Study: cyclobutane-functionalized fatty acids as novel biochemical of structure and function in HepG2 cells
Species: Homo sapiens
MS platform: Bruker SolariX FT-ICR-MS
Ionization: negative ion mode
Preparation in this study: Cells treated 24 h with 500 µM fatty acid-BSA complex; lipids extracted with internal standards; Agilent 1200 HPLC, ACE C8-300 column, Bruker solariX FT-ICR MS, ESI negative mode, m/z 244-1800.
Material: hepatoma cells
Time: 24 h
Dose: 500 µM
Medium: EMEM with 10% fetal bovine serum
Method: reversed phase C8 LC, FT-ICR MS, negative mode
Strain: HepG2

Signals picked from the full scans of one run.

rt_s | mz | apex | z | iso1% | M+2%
1599 | 1695.192 | 1.0e5 | - | - | -
1600 | 741.510 | 8.8e4 | - | - | -
1601 | 959.726 | 1.3e5 | 1 | 89 | -
1602 | 1524.030 | 1.4e5 | - | - | -
1602 | 1067.752 | 1.1e5 | - | - | -
1603 | 724.513 | 8.1e4 | - | - | -
1603 | 738.491 | 7.3e4 | - | - | -
1604 | 1173.244 | 1.1e5 | - | - | -
1605 | 1043.737 | 1.1e5 | - | - | -
1605 | 714.492 | 9.4e4 | - | - | -
1606 | 1107.781 | 1.0e5 | - | - | -
1607 | 1000.738 | 1.4e5 | - | - | -
1607 | 985.740 | 1.4e5 | 1 | 86 | -
1607 | 708.599 | 1.2e5 | - | - | -
1608 | 1105.765 | 1.1e5 | - | - | -
1609 | 638.580 | 1.2e5 | - | - | -
1610 | 779.545 | 1.2e5 | - | - | -
1613 | 820.564 | 1.1e5 | - | - | -
1614 | 1009.784 | 1.1e5 | - | - | -
1615 | 747.565 | 1.3e5 | - | - | -
1615 | 704.508 | 9.5e4 | - | - | -
1616 | 920.702 | 1.3e5 | - | - | -
1616 | 341.271 | 8.1e4 | - | - | -
1618 | 975.710 | 1.0e5 | - | - | -
1619 | 341.943 | 1.1e5 | 3 | 61 | -
1620 | 933.712 | 1.0e5 | - | - | -
1621 | 451.446 | 1.1e5 | - | - | -
1621 | 959.726 | 1.0e5 | - | - | -
1622 | 670.556 | 1.2e5 | - | - | -
1623 | 747.531 | 1.4e5 | - | - | -
1623 | 709.594 | 1.0e5 | - | - | -
1623 | 338.622 | 6.9e4 | - | - | -
1624 | 701.498 | 7.3e4 | - | - | -
1625 | 329.950 | 1.1e5 | 3 | 66 | -
1625 | 1500.027 | 1.0e5 | - | - | -
1626 | 230.881 | 8.2e4 | - | - | -
1626 | 384.787 | 7.1e4 | - | - | -
1627 | 965.767 | 8.7e4 | - | - | -
1628 | 1528.057 | 1.1e5 | - | - | -
1629 | 863.675 | 1.4e5 | - | - | -
